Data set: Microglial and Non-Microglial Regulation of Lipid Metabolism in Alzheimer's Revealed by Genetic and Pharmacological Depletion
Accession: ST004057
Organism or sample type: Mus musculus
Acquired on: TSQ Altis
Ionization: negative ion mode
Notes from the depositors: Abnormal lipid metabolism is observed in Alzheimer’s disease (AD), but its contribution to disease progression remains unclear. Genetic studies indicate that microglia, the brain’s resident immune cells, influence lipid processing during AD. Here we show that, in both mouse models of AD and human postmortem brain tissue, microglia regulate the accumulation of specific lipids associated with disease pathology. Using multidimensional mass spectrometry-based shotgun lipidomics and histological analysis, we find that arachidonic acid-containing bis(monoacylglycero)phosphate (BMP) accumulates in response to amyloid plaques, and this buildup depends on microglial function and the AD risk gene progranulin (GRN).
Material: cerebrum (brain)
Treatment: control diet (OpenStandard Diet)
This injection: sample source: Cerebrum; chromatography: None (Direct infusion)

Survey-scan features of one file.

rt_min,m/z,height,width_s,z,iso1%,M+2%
0.02,929.7,7.8e4,4,-,-,-
0.03,935.1,8.7e4,2,-,-,-
0.03,947.8,5.1e4,5,-,-,-
0.03,925.8,4.6e4,3,-,-,-
0.04,802.8,8.1e4,3,-,-,-
0.04,520.4,6.5e4,5,-,-,-
0.04,599.4,5.5e4,5,-,-,-
0.04,601.8,5.4e4,4,-,-,-
0.04,950.0,4.9e4,2,-,-,-
0.05,749.9,1.1e5,4,-,-,-
0.05,762.3,1.0e5,6,-,-,-
0.05,841.9,8.1e4,3,-,-,-
0.05,973.0,6.1e4,3,-,-,-
0.05,910.9,5.9e4,3,-,-,-
0.05,662.3,5.1e4,4,-,-,-
0.05,713.8,5.1e4,3,-,-,-
0.05,987.7,4.8e4,4,-,-,-
0.05,922.2,4.7e4,3,-,-,-
0.05,634.4,4.6e4,4,-,-,-
0.05,915.9,3.5e4,3,-,-,-
0.06,793.9,1.6e5,4,-,-,-
0.06,704.2,8.9e4,3,-,-,-
0.06,833.8,8.8e4,5,-,-,-
0.06,719.3,7.4e4,5,-,-,-
0.07,571.3,1.1e5,4,1,52,-
0.07,758.2,8.4e4,2,-,-,-
0.07,552.6,8.0e4,6,-,-,-
0.07,705.8,7.3e4,11,-,-,-
0.07,603.8,6.0e4,5,-,-,-
0.07,699.6,5.8e4,6,-,-,-
0.07,516.0,5.8e4,3,-,-,-
0.07,959.4,3.3e4,3,-,-,-
0.08,728.2,1.0e5,3,-,-,-
0.08,515.1,9.1e4,4,-,-,-
0.08,966.5,8.2e4,4,-,-,-
0.08,895.3,7.7e4,9,-,-,-
0.08,907.4,7.2e4,5,-,-,-
0.08,847.9,1.1e5,3,-,-,-
0.08,624.8,9.1e4,8,-,-,-
0.08,908.7,8.2e4,11,-,-,-
0.08,512.3,7.5e4,8,-,-,-
0.08,977.3,5.0e4,10,-,-,-
0.09,539.0,1.1e5,4,-,-,-
0.09,534.7,1.0e5,3,-,-,-
0.09,674.3,9.0e4,6,-,-,-
0.09,530.9,7.7e4,3,-,-,-
0.09,573.2,7.4e4,2,-,-,-
0.09,668.3,6.6e4,6,-,-,-
0.09,915.4,6.2e4,13,-,-,-
0.09,643.9,6.2e4,6,-,-,-
0.09,801.4,5.2e4,3,-,-,-
0.09,504.1,4.7e4,5,-,-,-
0.09,985.7,4.5e4,5,-,-,-
0.10,655.5,8.6e4,5,-,-,-
0.10,659.2,8.2e4,6,-,-,-
0.10,526.8,7.1e4,4,-,-,-
0.10,799.7,7.0e4,4,-,-,-
0.10,721.2,6.9e4,7,-,-,-
0.10,955.5,6.9e4,4,-,-,-
0.10,954.0,6.5e4,6,-,-,-
0.10,645.9,6.2e4,5,-,-,-
0.10,961.2,4.9e4,5,-,-,-
0.10,963.3,4.1e4,4,-,-,-
0.11,900.4,8.7e4,11,-,-,-
0.11,777.5,8.5e4,7,-,-,-
0.11,974.6,8.3e4,4,-,-,-
0.11,938.8,8.0e4,20,1,70,-
0.11,547.6,8.0e4,11,-,-,-
0.11,602.5,7.5e4,8,-,-,-
0.11,635.3,7.1e4,3,-,-,-
0.11,995.2,6.9e4,12,-,-,-
0.11,698.1,6.5e4,3,-,-,-
0.11,878.0,5.6e4,4,-,-,-
0.11,812.9,5.4e4,3,-,-,-
0.12,854.1,1.1e5,3,-,-,-
0.12,756.9,9.8e4,14,-,-,-
0.12,521.1,9.3e4,7,-,-,-
0.12,844.0,9.2e4,4,-,-,-
0.12,712.0,8.8e4,8,-,-,-
0.12,934.6,8.6e4,4,-,-,-
0.12,880.4,8.1e4,7,-,-,-
0.12,555.5,8.1e4,6,-,-,-
0.12,771.7,8.0e4,4,-,-,-
0.12,968.9,7.3e4,3,-,-,-
0.12,519.4,7.0e4,8,-,-,-
0.12,993.4,6.6e4,10,-,-,-
0.12,905.6,6.6e4,3,-,-,-
0.12,891.3,4.4e4,5,-,-,-
0.12,933.1,4.1e4,6,-,-,-
0.13,707.9,1.4e5,4,-,-,-
0.13,770.2,1.0e5,6,-,-,-
0.13,721.8,9.6e4,11,-,-,-
0.13,960.5,9.0e4,4,-,-,-
0.13,503.6,6.6e4,9,-,-,-
0.13,990.9,6.6e4,12,-,-,-
0.13,971.7,6.2e4,12,-,-,-
0.13,962.5,5.9e4,5,-,-,-
0.13,937.7,5.8e4,10,-,-,-
0.13,511.5,5.4e4,4,-,-,-
0.13,951.6,5.2e4,6,-,-,-
0.13,669.1,5.1e4,6,-,-,-
0.13,897.3,4.1e4,7,-,-,-
0.13,741.8,1.1e5,4,-,-,-
0.13,738.5,1.0e5,3,-,-,-
0.13,857.8,8.8e4,10,-,-,-
0.13,946.1,8.0e4,3,-,-,-
0.13,587.7,7.7e4,6,-,-,-
0.13,589.4,7.3e4,5,-,-,-
0.13,868.6,7.1e4,6,-,-,-
0.13,652.1,6.3e4,15,-,-,-
0.13,933.9,5.5e4,7,-,-,-
0.13,607.2,5.3e4,6,-,-,-
0.14,685.6,1.1e5,6,-,-,-
0.14,541.6,9.6e4,12,-,-,-
0.14,911.6,8.7e4,8,-,-,-
0.14,734.6,8.2e4,6,-,-,-
0.14,677.2,7.7e4,4,-,-,-
0.14,718.0,7.5e4,12,-,-,-
0.14,599.7,7.4e4,10,-,-,-
0.14,619.9,7.1e4,3,-,-,-
0.14,696.8,7.1e4,9,-,-,-
0.14,903.6,6.9e4,5,-,-,-
0.14,614.0,6.9e4,7,-,-,-
0.14,869.2,6.7e4,4,-,-,-
0.14,657.3,6.6e4,5,-,-,-
0.14,626.4,6.6e4,8,-,-,-
0.14,856.5,6.2e4,6,-,-,-
0.14,921.3,5.7e4,5,-,-,-
0.15,646.3,9.2e4,12,-,-,-
0.15,670.8,8.4e4,5,-,-,-
0.15,918.7,7.9e4,6,-,-,-
0.15,530.8,7.9e4,3,-,-,-
0.15,630.5,7.7e4,8,-,-,-
0.15,529.8,7.7e4,6,-,-,-
0.15,730.2,7.6e4,9,1,58,-
0.15,581.2,6.8e4,8,-,-,-
0.15,667.3,6.4e4,6,-,-,-
0.15,997.7,6.4e4,6,-,-,-
0.15,956.0,6.2e4,4,-,-,-
0.15,946.5,6.0e4,3,-,-,-
0.15,643.5,6.0e4,3,-,-,-
0.15,930.4,5.2e4,4,-,-,-
0.15,578.2,5.2e4,5,-,-,-
0.16,654.5,9.3e4,10,-,-,-
0.16,850.2,9.1e4,8,-,-,-
0.16,587.1,8.9e4,5,-,-,-
0.16,713.8,8.4e4,6,-,-,-
0.16,651.6,7.9e4,6,-,-,-
0.16,894.3,7.7e4,13,-,-,-
0.16,901.1,7.7e4,4,-,-,-
0.16,928.6,7.3e4,3,1,72,-
0.16,653.9,6.8e4,4,-,-,-
0.16,783.8,6.7e4,7,-,-,-
0.16,912.9,6.1e4,20,-,-,-
0.16,506.1,5.4e4,3,-,-,-
0.17,864.2,1.1e5,5,-,-,-
0.17,703.7,9.9e4,7,-,-,-
0.17,826.9,9.1e4,8,-,-,-
0.17,798.7,8.5e4,11,-,-,-
0.17,960.8,8.3e4,5,-,-,-
0.17,505.7,8.0e4,7,-,-,-
0.17,803.4,7.8e4,2,-,-,-
0.17,932.2,7.6e4,6,-,-,-
0.17,978.3,7.3e4,14,-,-,-
0.17,609.5,6.7e4,10,-,-,-
0.17,637.0,6.7e4,7,-,-,-
0.17,669.5,6.6e4,8,-,-,-
0.17,707.3,5.6e4,9,-,-,-
0.17,925.8,5.6e4,8,-,-,-
0.17,982.2,5.4e4,5,-,-,-
0.17,675.5,5.3e4,5,-,-,-
0.18,763.0,1.3e5,9,-,-,-
0.18,598.6,9.5e4,7,-,-,-
0.18,740.6,7.7e4,6,-,-,-
0.18,640.8,7.7e4,10,-,-,-
0.18,662.2,7.4e4,6,-,-,-
0.18,605.5,7.1e4,8,-,-,-
0.18,528.2,6.6e4,4,-,-,-
0.18,853.9,6.3e4,3,-,-,-
0.18,743.4,6.0e4,5,-,-,-
0.18,568.2,5.1e4,4,-,-,-
0.18,934.3,4.0e4,3,-,-,-
0.18,771.5,1.1e5,7,-,-,-
0.18,869.5,8.7e4,3,-,-,-
0.18,808.3,8.4e4,4,-,-,-
0.18,906.1,7.5e4,5,-,-,-
0.18,884.6,7.3e4,7,-,-,-
0.18,509.8,7.3e4,4,-,-,-
0.18,923.3,7.2e4,6,-,-,-
0.18,984.6,5.5e4,11,-,-,-
0.18,966.8,5.4e4,10,-,-,-
0.19,804.3,1.1e5,9,-,-,-
0.19,601.0,1.0e5,5,-,-,-
0.19,984.0,8.1e4,6,-,-,-
0.19,861.9,7.8e4,4,-,-,-
0.19,503.9,7.7e4,6,-,-,-
0.19,554.1,7.6e4,2,-,-,-
0.19,918.2,7.1e4,5,-,-,-
0.19,695.4,7.0e4,12,-,-,-
0.19,536.3,6.9e4,6,-,-,-
